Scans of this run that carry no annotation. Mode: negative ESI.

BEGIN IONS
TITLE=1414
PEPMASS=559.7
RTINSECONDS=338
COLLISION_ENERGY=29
427.4 999
428.4 333
END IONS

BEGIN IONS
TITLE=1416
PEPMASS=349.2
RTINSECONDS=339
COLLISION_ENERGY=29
305.1 577
314.3 51
316.3 999
317.3 72
334.3 234
END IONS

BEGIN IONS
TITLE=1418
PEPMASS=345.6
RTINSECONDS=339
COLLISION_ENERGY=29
313.3 999
314.3 227
331.3 274
332.3 71
END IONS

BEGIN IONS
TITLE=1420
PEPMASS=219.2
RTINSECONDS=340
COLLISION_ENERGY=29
132.8 307
133.9 151
134.9 40
146.9 94
148.0 167
149.0 29
161.1 25
162.1 91
163.1 18
174.9 13
176.1 62
190.1 40
204.1 15
219.1 999
END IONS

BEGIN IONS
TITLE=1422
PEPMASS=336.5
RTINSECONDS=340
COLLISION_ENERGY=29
96.7 110
112.0 65
196.9 64
210.2 46
243.9 56
280.2 41
290.6 49
292.3 42
293.0 103
301.1 65
315.2 279
316.3 153
317.3 928
318.2 270
319.3 999
320.3 113
335.0 395
END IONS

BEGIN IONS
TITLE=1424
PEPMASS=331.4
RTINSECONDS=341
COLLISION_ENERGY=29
313.3 999
314.3 219
331.3 242
END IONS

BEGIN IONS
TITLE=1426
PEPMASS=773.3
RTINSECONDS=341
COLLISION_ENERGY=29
277.2 999
513.2 100
END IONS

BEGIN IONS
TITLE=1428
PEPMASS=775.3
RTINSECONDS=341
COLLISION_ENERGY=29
277.2 999
278.3 131
513.1 90
END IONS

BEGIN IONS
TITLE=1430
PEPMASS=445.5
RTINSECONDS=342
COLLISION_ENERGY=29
191.0 124
295.2 52
313.2 999
314.3 207
331.3 172
332.3 40
415.3 380
416.4 137
427.5 135
428.5 53
END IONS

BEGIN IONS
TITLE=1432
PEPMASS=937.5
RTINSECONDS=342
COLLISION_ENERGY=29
555.3 338
628.3 44
905.5 57
907.6 999
908.6 164
END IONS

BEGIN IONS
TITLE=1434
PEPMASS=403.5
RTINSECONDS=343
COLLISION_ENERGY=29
148.9 103
313.4 748
314.4 184
331.4 153
387.3 999
388.4 294
END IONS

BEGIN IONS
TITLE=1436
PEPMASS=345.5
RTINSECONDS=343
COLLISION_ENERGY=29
313.4 999
314.4 205
331.3 265
332.4 68
END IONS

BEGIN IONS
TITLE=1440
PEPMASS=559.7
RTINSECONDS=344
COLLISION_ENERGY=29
427.5 999
428.5 303
END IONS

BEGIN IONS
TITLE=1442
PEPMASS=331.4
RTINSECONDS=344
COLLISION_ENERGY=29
313.2 999
314.2 251
331.2 239
END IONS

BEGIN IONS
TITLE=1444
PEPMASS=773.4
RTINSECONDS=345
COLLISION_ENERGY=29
277.1 999
513.1 110
END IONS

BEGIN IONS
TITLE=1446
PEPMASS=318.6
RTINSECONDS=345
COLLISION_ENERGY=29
243.3 37
297.5 106
298.5 785
299.6 130
318.4 999
END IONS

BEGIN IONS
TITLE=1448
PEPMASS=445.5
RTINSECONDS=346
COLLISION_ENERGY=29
191.0 123
295.3 49
313.4 999
314.3 204
331.3 178
332.2 46
415.4 385
416.4 131
427.4 140
428.4 48
END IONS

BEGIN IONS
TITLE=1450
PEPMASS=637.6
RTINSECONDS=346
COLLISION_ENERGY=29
317.6 314
318.5 999
505.4 188
506.5 58
END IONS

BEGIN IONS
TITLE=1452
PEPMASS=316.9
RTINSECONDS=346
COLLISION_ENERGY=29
285.1 51
297.5 999
298.8 146
303.4 61
END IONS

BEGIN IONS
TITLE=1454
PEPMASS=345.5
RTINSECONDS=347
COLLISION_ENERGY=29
313.3 999
314.2 233
331.3 280
332.3 71
END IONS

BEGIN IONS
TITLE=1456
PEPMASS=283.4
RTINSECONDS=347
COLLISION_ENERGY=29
265.1 534
266.2 104
283.2 999
END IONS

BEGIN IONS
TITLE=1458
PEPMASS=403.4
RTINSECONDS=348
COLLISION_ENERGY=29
148.8 98
313.3 823
314.3 142
331.3 159
332.5 43
387.4 999
388.4 315
END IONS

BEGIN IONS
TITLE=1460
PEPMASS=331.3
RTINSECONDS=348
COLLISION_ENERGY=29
313.3 999
314.2 227
331.4 245
END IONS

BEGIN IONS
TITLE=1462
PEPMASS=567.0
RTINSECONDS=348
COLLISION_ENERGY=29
283.2 999
549.5 42
END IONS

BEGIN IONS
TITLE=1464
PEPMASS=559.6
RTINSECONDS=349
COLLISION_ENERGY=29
427.3 999
428.5 323
END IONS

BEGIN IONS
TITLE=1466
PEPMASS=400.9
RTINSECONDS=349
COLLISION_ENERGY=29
148.9 49
163.1 68
210.6 69
238.3 111
266.9 51
269.1 56
280.0 253
281.4 92
283.3 999
288.3 100
303.4 73
311.3 936
319.5 67
329.2 114
331.5 66
337.1 129
338.5 42
339.2 182
344.4 161
353.5 79
356.2 304
357.2 321
358.5 258
368.4 115
369.4 206
372.4 79
373.4 140
380.6 101
382.0 96
383.3 538
384.3 432
385.3 446
386.4 255
395.5 51
399.4 192
400.9 178
END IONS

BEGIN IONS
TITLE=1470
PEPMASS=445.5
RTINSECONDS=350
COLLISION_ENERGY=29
191.0 113
295.4 51
313.3 999
314.3 209
331.3 186
332.3 49
415.4 395
416.4 137
427.4 137
428.5 46
END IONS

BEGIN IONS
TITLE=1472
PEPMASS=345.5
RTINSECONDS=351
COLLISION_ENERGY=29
313.3 999
314.3 246
331.4 262
332.4 65
END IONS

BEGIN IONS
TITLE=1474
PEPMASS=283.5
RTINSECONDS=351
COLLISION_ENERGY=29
265.1 698
266.1 162
283.3 999
END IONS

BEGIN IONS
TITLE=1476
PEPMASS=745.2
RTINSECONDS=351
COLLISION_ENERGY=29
249.2 515
277.3 999
485.4 56
513.2 89
END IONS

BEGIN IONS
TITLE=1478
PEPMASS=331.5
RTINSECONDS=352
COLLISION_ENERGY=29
313.4 999
314.3 192
331.3 242
END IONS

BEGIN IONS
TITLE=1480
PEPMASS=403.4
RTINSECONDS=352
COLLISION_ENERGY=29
149.0 110
313.3 822
314.4 171
331.3 167
332.3 41
387.4 999
388.3 291
END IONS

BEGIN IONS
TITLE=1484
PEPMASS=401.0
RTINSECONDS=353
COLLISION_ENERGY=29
146.1 263
148.8 155
165.1 103
171.0 143
187.1 80
199.1 114
229.8 152
266.9 138
269.2 198
280.1 240
283.5 330
293.3 86
298.0 54
302.2 228
311.3 999
312.1 290
322.1 69
324.1 75
327.3 127
329.6 126
336.1 91
338.5 311
344.2 77
356.3 81
357.2 361
368.7 322
369.6 346
370.3 173
371.4 136
372.4 79
373.4 99
382.3 430
383.4 737
384.3 550
385.3 234
401.0 395
END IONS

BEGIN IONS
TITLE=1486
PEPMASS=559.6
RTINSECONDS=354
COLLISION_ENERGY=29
427.5 999
428.5 317
END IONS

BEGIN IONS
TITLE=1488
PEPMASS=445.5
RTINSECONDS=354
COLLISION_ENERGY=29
191.0 112
295.3 42
313.4 999
314.4 200
331.4 176
332.3 46
415.5 394
416.4 117
427.4 136
428.4 45
END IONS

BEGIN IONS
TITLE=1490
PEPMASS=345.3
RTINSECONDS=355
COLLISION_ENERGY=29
313.3 999
314.3 243
331.3 285
332.3 76
END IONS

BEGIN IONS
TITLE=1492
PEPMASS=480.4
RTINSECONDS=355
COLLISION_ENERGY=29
408.3 80
409.3 999
410.5 128
423.2 83
424.3 722
425.4 192
END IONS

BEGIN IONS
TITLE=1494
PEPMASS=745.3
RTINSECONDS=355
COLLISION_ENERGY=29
249.2 484
255.3 44
277.2 999
279.2 58
485.3 42
513.1 101
743.7 78
END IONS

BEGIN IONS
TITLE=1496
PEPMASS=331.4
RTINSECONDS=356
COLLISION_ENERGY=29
313.4 999
314.4 197
331.4 236
END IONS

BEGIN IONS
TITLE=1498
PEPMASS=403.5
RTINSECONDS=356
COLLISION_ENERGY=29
148.9 108
313.2 759
314.3 186
331.3 149
387.3 999
388.4 295
END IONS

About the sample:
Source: Nicotiana tabacum
Material: leaf
Strain: White Burley
Method: LC-MS negative ion mode, Thermo LTQ
Dataset: M-CMV infected Nicotiana tabacum
Repository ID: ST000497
